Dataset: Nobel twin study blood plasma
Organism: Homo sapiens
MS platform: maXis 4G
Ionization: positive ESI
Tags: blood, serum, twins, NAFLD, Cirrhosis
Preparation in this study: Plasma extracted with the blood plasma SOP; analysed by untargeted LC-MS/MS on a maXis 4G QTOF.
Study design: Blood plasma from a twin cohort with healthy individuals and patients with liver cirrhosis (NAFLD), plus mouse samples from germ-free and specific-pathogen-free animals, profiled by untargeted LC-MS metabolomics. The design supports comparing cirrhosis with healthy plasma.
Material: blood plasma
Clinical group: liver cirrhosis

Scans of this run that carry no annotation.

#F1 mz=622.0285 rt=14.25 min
m/z	Int.
622.0331	100
561.5204	17
559.5190	14
560.5248	14
540.0125	14
282.2747	12
393.9735	11
618.7454	7
243.9420	7
619.5934	6
517.4536	6
250.9120	6
283.2807	6
285.1707	6

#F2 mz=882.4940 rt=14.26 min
m/z	Int.
305.9798	100
882.5015	57
306.9848	47
559.5217	32
104.1066	26
184.0741	25
349.1992	22
146.9803	21
307.9882	16
879.4865	13
560.5172	13
880.4965	12
286.9391	11
478.3647	11

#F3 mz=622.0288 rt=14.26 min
m/z	Int.
622.0342	100
560.5370	12
475.9914	9
413.9779	8
254.9254	8
620.4373	8
539.9953	7
562.4677	7
205.0840	7
561.5175	6
393.9741	6
229.9300	6
247.9317	6
564.6833	6

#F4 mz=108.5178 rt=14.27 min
m/z	Int.
84.9935	100
93.0453	84
80.9380	36
101.0035	29

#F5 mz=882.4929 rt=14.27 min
m/z	Int.
305.9821	100
882.4966	41
559.5227	28
104.1070	21
878.4639	12
421.2943	12
577.4990	12
755.6003	12
250.1045	12
533.2791	11
135.0833	10
146.9837	10
749.3802	10
645.4670	9

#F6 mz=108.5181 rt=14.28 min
m/z	Int.
103.9514	100
80.0460	78
90.2538	76
80.4810	59

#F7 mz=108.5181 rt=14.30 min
m/z	Int.
97.0061	100
98.0129	79
98.9510	60
78.9990	58
80.9387	42

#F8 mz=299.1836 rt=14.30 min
m/z	Int.
299.1841	100
200.7896	6
188.0114	6
229.7450	6
284.1493	6
248.8523	6
253.1653	6
158.9635	5
271.1353	5
83.0856	5
232.0316	5
137.1337	5
227.1052	5
239.1042	4

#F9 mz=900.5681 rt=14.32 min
m/z	Int.
832.5797	100
146.9819	80
782.5665	63
577.5142	58
184.0714	52
649.5143	48
783.5696	47
833.5841	45
599.5065	35
502.3603	27
773.5206	27
646.4928	21
526.3171	19
724.4905	18

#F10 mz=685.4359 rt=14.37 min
m/z	Int.
685.4370	100

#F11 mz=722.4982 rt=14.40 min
m/z	Int.
685.4361	100
686.4394	31
663.4573	10
495.2657	6
439.2027	6
664.4636	5
551.3254	5
383.1410	4
607.3893	4
327.0777	3
687.4414	2
552.3301	2

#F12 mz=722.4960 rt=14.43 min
m/z	Int.
685.4368	100
686.4409	31
663.4539	10
495.2666	7
383.1422	6
551.3286	6
664.4578	5
439.2019	4
607.3919	4
327.0777	3
552.3271	2
496.2680	2
687.4424	2

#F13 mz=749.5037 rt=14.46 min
m/z	Int.
87.0557	100
184.0738	68
568.5073	21
88.0557	16
685.4426	16
83.0593	15
746.5895	15
686.4418	14
687.4377	14
692.5164	11
361.2674	10
664.4564	10
551.3266	9
747.6064	8

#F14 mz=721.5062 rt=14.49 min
m/z	Int.
685.4368	100
686.4416	16
663.4568	11
184.0772	8
551.3340	6
542.4961	6
664.4653	5
721.5082	5
495.2678	5
718.5580	4
439.2056	4
327.0768	3
666.4878	2
703.4529	2

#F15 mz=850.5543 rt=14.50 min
m/z	Int.
782.5676	100
146.9817	63
850.5605	38
807.9952	37
783.5666	35
577.5203	28
723.4960	25
599.5010	20
784.5864	19
848.5419	12
724.5028	11
848.6561	11
86.0959	10
578.5228	9

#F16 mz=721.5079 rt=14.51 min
m/z	Int.
685.4341	100
184.0745	40
542.4886	16
86.0985	11
607.3994	8
125.0009	8
686.4481	7
718.5556	7
666.4895	7
495.2723	7
664.4536	6
361.2862	5
195.9816	5
663.4249	5

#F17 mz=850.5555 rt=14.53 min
m/z	Int.
782.5674	100
783.5707	50
146.9820	48
807.9975	44
850.5577	38
599.5038	38
723.4990	24
577.5175	18
184.0749	17
86.0969	9
600.5002	8
809.0183	6
848.5447	6
778.5320	6

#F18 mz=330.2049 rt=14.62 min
m/z	Int.
207.1246	100
124.0872	27
165.1132	24
148.0883	14
230.1418	11
330.2051	7
272.1582	6
208.1283	6
207.0954	4
166.0963	3
290.8864	2
83.0621	2
125.0709	2
189.1179	2

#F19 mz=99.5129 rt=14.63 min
m/z	Int.
88.0048	100
97.0103	95
98.0068	47
89.0038	24
78.9997	17
79.9973	5
84.0021	4
96.0091	3
76.9335	3
82.0681	3
93.9966	3
94.9446	2

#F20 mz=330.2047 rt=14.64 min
m/z	Int.
124.0881	100
207.1242	89
165.1125	72
230.1386	36
330.2072	28
208.1265	27
218.8719	17
189.1138	16
247.8790	15
258.8597	15
148.0869	13
286.8536	13
206.1446	13
124.1481	12

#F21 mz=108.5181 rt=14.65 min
m/z	Int.
98.0136	100
97.0087	40
88.0037	37
106.0148	19
78.9994	19
93.0017	9
92.0052	7
93.9563	5

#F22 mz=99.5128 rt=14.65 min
m/z	Int.
97.0100	100
88.0041	56
98.0074	21
89.0029	20
78.9998	19
79.9971	7
83.9975	6

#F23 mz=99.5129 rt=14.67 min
m/z	Int.
97.0101	100
88.0045	69
98.0081	41
89.0022	21
78.9993	20
79.9974	4
83.9976	3

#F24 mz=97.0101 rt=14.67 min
m/z	Int.
97.0110	100
88.0057	63
85.0068	12
95.0129	11
84.9589	8

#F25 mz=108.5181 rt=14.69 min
m/z	Int.
98.0139	100
107.0180	23
89.0069	15
106.0175	13
97.0098	13
94.0110	9
88.0037	6
79.0009	4
98.9508	4
75.9460	4
93.9522	3
96.9558	2

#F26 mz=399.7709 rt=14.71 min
m/z	Int.
339.2197	100
357.2333	38
340.2270	37
86.0973	29
321.2108	29
331.2161	25
399.7705	23
125.0004	17
184.0737	17
322.2105	15
397.7584	13
337.2090	11
295.1906	9
335.1927	8

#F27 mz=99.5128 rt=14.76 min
m/z	Int.
88.0048	100
97.0107	84
97.0298	81
98.0088	79
87.0056	62
78.9982	40
96.0095	33
88.0245	28
79.9967	25
94.0301	18
83.9962	14
96.0336	14
82.0148	13
79.0171	12

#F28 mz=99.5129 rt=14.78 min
m/z	Int.
97.0282	100
97.0090	67
98.0072	50
88.0240	48
88.0044	45
96.0341	36
87.0042	31
83.9965	21
96.0098	20
89.0001	14
95.0172	14
91.0254	13
79.0023	13
94.0294	13

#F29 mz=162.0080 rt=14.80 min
m/z	Int.
84.9602	100
143.0050	18
135.9906	14
162.0116	14
84.9292	12
115.0227	11
116.9745	11
115.9618	11
119.9639	11
78.9221	10
143.9982	10
139.9767	10
104.0093	10
138.9990	10

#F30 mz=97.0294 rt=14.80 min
m/z	Int.
87.0040	100
77.9974	30
97.0295	22
85.0223	16
